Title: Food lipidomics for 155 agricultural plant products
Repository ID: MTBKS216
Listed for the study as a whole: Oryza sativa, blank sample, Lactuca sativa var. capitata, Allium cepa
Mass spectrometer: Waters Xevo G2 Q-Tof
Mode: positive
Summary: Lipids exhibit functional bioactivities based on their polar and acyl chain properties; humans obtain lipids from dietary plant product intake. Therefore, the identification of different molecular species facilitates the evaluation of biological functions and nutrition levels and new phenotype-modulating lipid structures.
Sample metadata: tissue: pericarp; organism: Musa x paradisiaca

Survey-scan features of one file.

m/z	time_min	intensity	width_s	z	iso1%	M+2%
533.4084	7.30	4.0e2	3	-	-	-
279.1683	7.30	3.8e2	4	-	-	-
147.9316	7.30	1.3e3	8	-	-	-
493.5005	7.30	1.2e3	4	-	-	-
188.9591	7.30	1.1e3	5	-	-	-
129.1007	7.30	5.5e2	3	-	-	-
981.2728	7.30	5.4e2	4	-	-	-
341.3260	7.30	3.9e2	3	-	-	-
719.6427	7.30	3.3e2	3	-	-	-
729.6710	7.30	3.3e2	4	-	-	-
251.1847	7.30	3.0e2	3	-	-	-
718.5258	7.30	2.9e2	4	-	-	-
149.0218	7.31	1.3e3	2	-	-	-
341.3188	7.31	4.5e2	5	-	-	-
712.4885	7.31	4.3e2	5	-	-	-
217.1906	7.31	3.1e2	4	-	-	-
709.6520	7.31	9.3e2	1	-	-	-
684.5905	7.31	9.1e2	5	-	-	-
758.6475	7.31	7.4e2	1	-	-	-
678.6338	7.31	6.8e2	4	-	-	-
752.6898	7.31	5.1e2	2	-	-	-
710.6361	7.31	8.7e2	2	-	-	-
691.5264	7.31	3.4e2	2	-	-	-
955.7534	7.31	3.3e2	3	-	-	-
713.6560	7.31	3.2e2	4	-	-	-
510.5248	7.32	8.5e2	2	-	-	-
688.4941	7.32	7.1e2	3	-	-	-
891.7228	7.32	5.6e2	2	-	-	-
128.1079	7.32	5.3e2	1	-	-	-
719.6712	7.32	4.8e2	3	-	-	-
679.6279	7.32	3.1e2	2	-	-	-
1090.8730	7.32	3.1e2	6	-	-	-
667.5722	7.32	3.0e2	2	-	-	-
680.7024	7.32	2.9e2	2	-	-	-
775.6650	7.32	7.0e2	4	-	-	-
695.4612	7.32	3.3e2	3	-	-	-
883.7283	7.32	2.9e2	2	-	-	-
757.6539	7.33	1.6e3	7	-	-	-
712.6618	7.33	6.9e2	3	-	-	-
868.7307	7.33	1.2e3	4	-	-	-
776.6836	7.33	8.3e2	6	-	-	-
758.5693	7.33	6.6e2	2	-	-	-
427.3826	7.33	6.1e2	2	1	35	-
155.1147	7.33	3.1e2	6	-	-	-
706.6447	7.33	2.8e2	2	-	-	-
655.5857	7.34	4.8e2	3	-	-	-
718.6242	7.34	3.5e2	2	-	-	-
111.0937	7.34	3.5e2	13	-	-	-
407.3603	7.34	3.1e2	5	-	-	-
183.1433	7.34	2.7e2	7	-	-	-
762.6214	7.34	9.2e2	4	-	-	-
871.6779	7.34	6.7e2	4	-	-	-
705.6538	7.34	5.8e2	3	-	-	-
691.6591	7.34	4.4e2	2	-	-	-
637.5648	7.34	2.9e2	5	-	-	-
880.7392	7.34	2.9e2	3	-	-	-
691.6284	7.35	5.9e2	3	-	-	-
695.5966	7.35	4.5e2	1	-	-	-
142.1188	7.35	4.3e2	4	-	-	-
748.6601	7.35	4.0e2	2	-	-	-
871.7012	7.35	3.9e2	6	-	-	-
756.5597	7.35	3.7e2	8	-	-	-
114.0907	7.35	2.8e2	5	-	-	-
654.5751	7.35	1.8e3	4	-	-	-
409.3838	7.35	1.3e3	7	1	44	-
188.9559	7.35	9.5e2	8	-	-	-
732.6520	7.35	8.5e2	6	-	-	-
169.1339	7.35	8.4e2	12	-	-	-
798.7552	7.35	6.5e2	9	-	-	-
803.7085	7.35	4.9e2	2	-	-	-
167.0342	7.35	4.8e2	4	-	-	-
392.2828	7.35	4.7e2	2	-	-	-
740.6833	7.35	4.3e2	3	-	-	-
898.7004	7.35	3.1e2	2	-	-	-
324.2845	7.35	2.8e2	3	-	-	-
907.7341	7.36	7.5e2	2	-	-	-
638.6429	7.36	4.6e2	4	-	-	-
712.4888	7.36	4.6e2	3	-	-	-
691.5027	7.36	3.3e2	3	-	-	-
719.6240	7.36	3.3e2	4	-	-	-
884.7033	7.36	2.7e2	4	-	-	-
637.6487	7.37	1.3e3	4	-	-	-
630.5661	7.37	6.0e2	4	-	-	-
791.6896	7.37	5.4e2	4	-	-	-
696.6326	7.37	3.7e2	5	-	-	-
762.6640	7.37	2.9e2	6	-	-	-
746.6634	7.38	1.4e3	3	-	-	-
758.6570	7.38	1.1e3	4	-	-	-
739.5924	7.38	5.6e2	5	1	67	-
621.5179	7.38	5.2e2	4	-	-	-
733.6467	7.38	4.8e2	5	-	-	-
717.6117	7.38	4.2e2	5	-	-	-
440.3891	7.38	4.1e2	5	-	-	-
695.6041	7.38	3.1e2	4	-	-	-
439.3948	7.39	1.4e3	7	-	-	-
630.5844	7.39	1.3e3	5	-	-	-
790.6967	7.39	1.2e3	5	-	-	-
421.3813	7.39	1.2e3	6	-	-	-
171.1493	7.39	7.3e2	7	-	-	-
511.5178	7.39	6.4e2	5	-	-	-
798.7719	7.39	5.1e2	6	-	-	-
923.3167	7.39	4.5e2	3	-	-	-
777.6771	7.39	4.0e2	5	-	-	-
706.6136	7.39	3.5e2	6	-	-	-
699.6078	7.40	5.7e2	3	-	-	-
714.5076	7.40	5.0e2	11	-	-	-
784.7128	7.40	4.9e2	4	-	-	-
139.1265	7.40	4.0e2	9	-	-	-
920.3108	7.41	1.3e3	5	1	64	-
966.8249	7.41	6.7e2	7	-	-	-
358.3454	7.41	6.3e2	7	-	-	-
295.2194	7.41	5.8e2	8	-	-	-
914.7757	7.41	5.4e2	8	-	-	-
183.1529	7.41	3.4e2	5	-	-	-
963.7852	7.43	1.6e3	5	-	-	-
948.7781	7.43	1.5e3	4	-	-	-
784.7348	7.43	1.3e3	8	1	60	30
966.7949	7.43	1.0e3	5	-	-	-
341.3217	7.43	8.5e2	9	-	-	-
301.2067	7.43	5.9e2	5	-	-	-
915.6872	7.43	5.7e2	6	-	-	-
1022.8435	7.44	1.6e3	7	1	48	-
980.7891	7.44	6.4e2	6	-	-	-
1010.8433	7.44	4.5e2	6	-	-	-
785.7676	7.44	2.7e2	7	-	-	-
962.7823	7.46	1.6e3	7	-	-	-
950.8080	7.46	4.0e2	6	-	-	-
835.7443	7.46	3.2e2	5	-	-	-
912.7392	7.48	1.5e3	7	1	55	-
908.7713	7.48	7.1e2	8	-	-	-
859.6654	7.48	4.8e2	4	-	-	-
751.6801	7.49	1.2e3	6	-	-	-
149.0239	7.49	7.1e2	13	-	-	-
129.1020	7.49	5.5e2	9	-	-	-
279.1566	7.49	4.9e2	9	-	-	-
859.6989	7.49	4.3e2	3	-	-	-
715.6731	7.49	3.6e2	3	-	-	-
575.5042	7.49	3.3e2	18	-	-	-
199.1722	7.49	2.8e2	10	-	-	-
444.3705	7.49	2.8e2	8	-	-	-
740.6842	7.51	1.4e3	9	1	48	-
782.7318	7.51	1.0e3	4	-	-	-
876.7943	7.51	5.9e2	6	-	-	-
781.7227	7.51	4.5e2	4	-	-	-
753.6922	7.51	3.8e2	5	-	-	-
881.7274	7.51	3.6e2	7	-	-	-
778.7324	7.51	3.5e2	5	-	-	-
170.1288	7.52	1.5e3	28	-	-	-
422.3834	7.52	1.2e3	3	-	-	-
690.5172	7.52	8.3e2	7	-	-	-
611.5564	7.52	6.2e2	6	-	-	-
745.6386	7.52	5.9e2	4	-	-	-
772.6705	7.52	5.0e2	2	-	-	-
151.1239	7.52	4.0e2	10	-	-	-
643.5911	7.52	3.9e2	6	-	-	-
875.8052	7.52	3.3e2	8	-	-	-
870.7123	7.52	2.8e2	8	-	-	-
916.7877	7.52	1.2e3	11	1	85	-
807.6842	7.52	1.0e3	3	-	-	-
766.7030	7.52	1.0e3	6	-	-	-
767.7003	7.52	8.4e2	5	-	-	-
789.6822	7.52	6.2e2	9	-	-	-
544.4943	7.52	3.3e2	7	-	-	-
866.7316	7.52	3.1e2	7	-	-	-
534.4349	7.52	3.0e2	6	-	-	-
740.6672	7.53	1.6e3	6	-	-	-
724.6657	7.53	9.6e2	4	1	40	-
681.5881	7.53	9.5e2	3	-	-	-
884.7762	7.53	9.3e2	16	-	-	-
791.6536	7.53	9.2e2	2	-	-	-
149.9332	7.53	8.7e2	4	-	-	-
834.7744	7.53	7.3e2	2	1	52	-
410.3890	7.53	7.2e2	1	-	-	-
884.7367	7.53	6.4e2	5	-	-	-
183.1490	7.53	4.6e2	6	-	-	-
888.7998	7.53	2.9e2	1	-	-	-
856.7415	7.53	1.4e3	2	1	34	-
771.6635	7.53	1.3e3	7	-	-	-
884.7702	7.53	1.2e3	2	-	-	-
881.7545	7.53	1.0e3	1	-	-	-
758.5667	7.53	8.2e2	4	-	-	-
790.6818	7.53	7.9e2	3	-	-	-
846.7566	7.53	6.6e2	8	-	-	-
795.4924	7.53	5.8e2	4	-	-	-
689.5085	7.53	3.0e2	3	-	-	-
883.7478	7.54	1.3e3	3	-	-	-
666.6189	7.54	9.8e2	5	-	-	-
847.6952	7.54	7.3e2	2	1	59	-
703.5813	7.54	7.2e2	7	-	-	-
754.6900	7.54	7.0e2	4	-	-	-
423.3905	7.54	6.0e2	17	-	-	-
207.1580	7.54	5.8e2	3	-	-	-
139.1204	7.54	4.9e2	10	-	-	-
739.6270	7.54	4.8e2	4	-	-	-
217.1913	7.54	4.6e2	7	-	-	-
779.6404	7.54	4.0e2	3	-	-	-
768.7060	7.54	2.8e2	12	-	-	-
726.6457	7.56	4.0e2	7	-	-	-
714.5223	7.56	3.9e2	7	-	-	-
629.5904	7.58	1.8e3	8	-	-	-
715.6066	7.58	1.1e3	7	-	-	-
715.6526	7.58	7.2e2	7	-	-	-
190.9634	7.58	5.0e2	13	-	-	-
391.2909	7.61	1.3e3	14	-	-	-
535.4395	7.61	5.4e2	7	-	-	-
427.3665	7.61	4.4e2	16	-	-	-
762.6833	7.61	3.9e2	7	-	-	-
409.3878	7.63	1.7e3	14	-	-	-
409.3632	7.63	4.6e2	14	-	-	-
755.7058	7.63	4.6e2	9	-	-	-
739.6735	7.63	4.0e2	8	-	-	-
129.1052	7.63	2.9e2	16	-	-	-
998.8382	7.66	1.6e3	5	1	55	-
792.7024	7.66	1.0e3	12	-	-	-
690.5030	7.69	1.1e3	14	-	-	-
738.6829	7.69	6.1e2	7	-	-	-
702.6298	7.69	5.3e2	14	-	-	-
956.7928	7.69	2.9e2	9	-	-	-
789.6541	7.72	1.8e3	9	1	39	-
898.7717	7.72	1.7e3	8	-	-	-
741.6220	7.72	1.7e3	12	1	51	-
778.7103	7.72	1.4e3	7	-	-	-
900.7086	7.72	1.3e3	7	-	-	-
183.1465	7.72	6.1e2	11	-	-	-
692.5246	7.72	3.4e2	22	-	-	-
199.1702	7.72	3.3e2	11	-	-	-
684.6249	7.72	3.0e2	10	-	-	-
698.6342	7.74	1.5e3	6	-	-	-
780.7119	7.74	1.3e3	11	-	-	-
1010.8499	7.74	1.1e3	8	-	-	-
831.7316	7.74	1.1e3	3	-	-	-
965.7991	7.74	7.8e2	6	-	-	-
169.1355	7.74	6.4e2	24	-	-	-
640.5760	7.74	5.8e2	8	-	-	-
167.0390	7.74	4.7e2	14	-	-	-
779.7267	7.74	4.5e2	7	-	-	-
942.7712	7.74	4.2e2	9	-	-	-
183.1520	7.74	3.1e2	24	-	-	-
139.1265	7.77	2.9e2	7	-	-	-
951.7896	7.78	5.2e2	6	-	-	-
1011.8128	7.78	4.5e2	9	-	-	-
908.7452	7.80	1.8e3	11	-	-	-
865.7052	7.80	1.4e3	4	-	-	-
748.6855	7.80	3.9e2	8	-	-	-
796.5173	7.81	5.3e2	16	-	-	-
149.1365	7.81	4.2e2	8	-	-	-
299.2727	7.81	3.1e2	15	-	-	-
887.7749	7.81	2.9e2	10	-	-	-
780.6625	7.84	1.7e3	10	-	-	-
931.8177	7.84	1.6e3	10	-	-	-
151.0766	7.84	8.7e2	7	-	-	-
788.5815	7.84	7.3e2	6	-	-	-
823.6724	7.84	4.5e2	12	-	-	-
780.5358	7.84	4.1e2	10	-	-	-
575.5114	7.84	3.8e2	19	-	-	-
111.0912	7.84	3.6e2	43	-	-	-
794.6738	7.87	1.6e3	7	-	-	-
391.2864	7.87	1.5e3	24	-	-	-
795.6924	7.87	1.2e3	9	-	-	-
688.4949	7.87	6.6e2	31	-	-	-
427.3780	7.87	6.4e2	18	-	-	-
756.5485	7.87	5.1e2	11	-	-	-
191.1794	7.87	5.0e2	14	-	-	-
709.6831	7.87	4.5e2	12	-	-	-
946.7768	7.87	2.8e2	13	-	-	-
668.6324	7.89	1.3e3	6	-	-	-
689.6221	7.89	1.0e3	9	-	-	-
712.5020	7.89	8.6e2	4	-	-	-
796.7214	7.89	5.3e2	8	-	-	-
691.5000	7.89	4.1e2	11	-	-	-
207.1629	7.89	3.2e2	11	-	-	-
169.1391	7.89	3.1e2	7	-	-	-
804.6930	7.89	3.1e2	6	-	-	-
719.6231	7.91	1.7e3	8	-	-	-
259.2409	7.94	1.3e3	12	-	-	-
927.7830	7.94	1.1e3	7	-	-	-
988.8447	7.94	9.1e2	7	-	-	-
301.2113	7.94	6.6e2	9	-	-	-
950.8043	7.94	4.9e2	14	-	-	-
796.7037	7.94	3.8e2	14	-	-	-
155.1202	7.94	3.1e2	16	-	-	-
938.8006	7.97	1.8e3	15	-	-	-
895.7518	7.97	1.4e3	7	-	-	-
925.8140	7.97	5.0e2	12	-	-	-
670.6122	7.99	1.3e3	6	-	-	-
834.7443	7.99	1.1e3	6	1	31	-
946.8287	7.99	1.1e3	6	-	-	-
965.8004	7.99	7.7e2	7	-	-	-
203.1772	7.99	6.9e2	24	-	-	-
795.7102	7.99	6.7e2	9	-	-	-
1414.2549	8.01	1.3e3	4	-	-	-
860.7550	8.01	1.2e3	6	-	-	-
853.7941	8.01	1.1e3	8	-	-	-
190.9576	8.01	1.0e3	51	-	-	-
245.2261	8.01	6.7e2	23	-	-	-
189.1644	8.01	5.6e2	10	-	-	-
215.1801	8.01	4.7e2	10	-	-	-
201.1663	8.01	4.2e2	12	-	-	-
163.1479	8.01	3.6e2	13	-	-	-
229.1959	8.01	3.6e2	9	-	-	-
759.5800	8.01	2.8e2	14	-	-	-
726.6747	8.04	1.1e3	8	-	-	-
219.2116	8.04	8.2e2	6	-	-	-
679.6942	8.04	8.0e2	6	-	-	-
721.6428	8.04	7.4e2	10	-	-	-
852.8167	8.04	6.3e2	11	-	-	-
828.7475	8.04	6.1e2	9	-	-	-
205.1932	8.04	5.5e2	15	-	-	-
738.6763	8.06	1.8e3	5	1	32	-
708.6792	8.06	1.1e3	5	-	-	-
714.6390	8.06	8.6e2	9	-	-	-
696.6444	8.06	5.2e2	16	-	-	-
167.0381	8.06	4.0e2	10	-	-	-
784.7053	8.06	3.7e2	6	-	-	-
783.7157	8.09	1.5e3	11	-	-	-
901.7354	8.09	9.7e2	11	-	-	-
957.8203	8.09	6.8e2	6	-	-	-
680.6799	8.09	4.0e2	10	-	-	-
391.2816	8.12	1.8e3	15	-	-	-
925.7864	8.12	7.4e2	12	-	-	-
910.7733	8.12	7.4e2	7	-	-	-
824.7802	8.12	3.0e2	10	-	-	-
808.7373	8.14	1.4e3	15	1	70	-
217.1955	8.14	9.9e2	13	-	-	-
327.3025	8.14	8.4e2	28	-	-	-
425.3769	8.14	5.6e2	7	-	-	-
149.1320	8.14	4.5e2	10	-	-	-
151.1259	8.14	3.0e2	12	-	-	-
766.6459	8.14	2.8e2	9	-	-	-
191.1807	8.16	7.5e2	8	-	-	-
129.1020	8.16	7.0e2	12	-	-	-
926.8169	8.16	5.0e2	7	-	-	-
156.1396	8.16	4.5e2	10	-	-	-
750.7109	8.16	3.0e2	7	-	-	-
1007.8367	8.16	2.8e2	12	-	-	-
886.7842	8.18	1.3e3	9	-	-	-
860.7795	8.18	1.1e3	7	-	-	-
477.4412	8.18	5.6e2	4	-	-	-
920.8019	8.18	5.2e2	4	-	-	-
797.5372	8.18	4.0e2	4	-	-	-
962.8329	8.20	1.7e3	10	-	-	-
861.7770	8.20	1.1e3	13	-	-	-
169.1321	8.20	7.1e2	16	-	-	-
931.8054	8.20	6.8e2	7	-	-	-
1007.8600	8.20	6.1e2	5	-	-	-
279.1596	8.20	5.2e2	24	-	-	-
977.8519	8.20	4.1e2	9	-	-	-
850.7388	8.20	3.6e2	5	-	-	-
988.8503	8.22	1.5e3	6	1	72	-
878.7238	8.22	1.5e3	8	-	-	-
928.8018	8.22	1.3e3	9	-	-	-
753.6876	8.22	1.1e3	6	-	-	-
940.8015	8.22	1.0e3	6	-	-	-
171.1492	8.22	6.2e2	45	-	-	-
964.8494	8.22	5.6e2	8	-	-	-
746.7009	8.22	3.5e2	10	-	-	-
923.7718	8.23	1.5e3	12	1	61	-
711.6544	8.23	9.1e2	10	-	-	-
893.6991	8.23	8.7e2	8	-	-	-
1002.8678	8.23	7.8e2	9	-	-	-
714.5165	8.23	2.7e2	7	-	-	-
147.9323	8.26	1.2e3	7	-	-	-
710.6481	8.26	1.2e3	6	-	-	-
738.6691	8.26	1.0e3	5	-	-	-
313.2513	8.26	5.2e2	7	-	-	-
715.5991	8.28	1.7e3	7	1	41	-
736.6628	8.28	1.6e3	4	-	-	-
777.6908	8.28	1.1e3	5	-	-	-
741.6163	8.28	7.9e2	8	-	-	-
183.1488	8.28	6.3e2	14	-	-	-
949.7902	8.28	6.2e2	9	-	-	-
167.0349	8.28	5.2e2	21	-	-	-
391.2872	8.29	1.5e3	8	-	-	-
911.7868	8.29	1.1e3	8	-	-	-
912.8001	8.29	1.1e3	10	-	-	-
966.8042	8.29	7.2e2	18	-	-	-
780.7112	8.29	7.0e2	5	-	-	-
183.1521	8.29	6.0e2	14	-	-	-
835.6932	8.29	4.9e2	8	-	-	-
778.7072	8.31	1.4e3	8	-	-	-
714.4921	8.31	5.8e2	4	-	-	-
851.7971	8.31	3.3e2	11	-	-	-
971.8570	8.31	3.0e2	10	-	-	-
188.9580	8.31	1.0e3	49	-	-	-
837.7547	8.31	4.3e2	11	-	-	-
824.7805	8.31	3.9e2	3	-	-	-
750.6875	8.31	3.7e2	6	-	-	-
753.6732	8.31	3.2e2	2	-	-	-
151.1215	8.31	3.1e2	10	-	-	-
169.1349	8.32	1.2e3	10	-	-	-
427.3761	8.32	6.8e2	10	-	-	-
838.7619	8.32	5.7e2	5	-	-	-
688.4760	8.32	5.4e2	4	-	-	-
301.2176	8.32	5.2e2	6	-	-	-
129.1051	8.32	4.8e2	8	-	-	-
904.7527	8.33	9.0e2	6	-	-	-
301.2108	8.33	3.6e2	9	-	-	-
825.7607	8.33	3.5e2	6	-	-	-
903.7334	8.35	1.7e3	4	-	-	-
759.5224	8.35	1.7e3	3	-	-	-
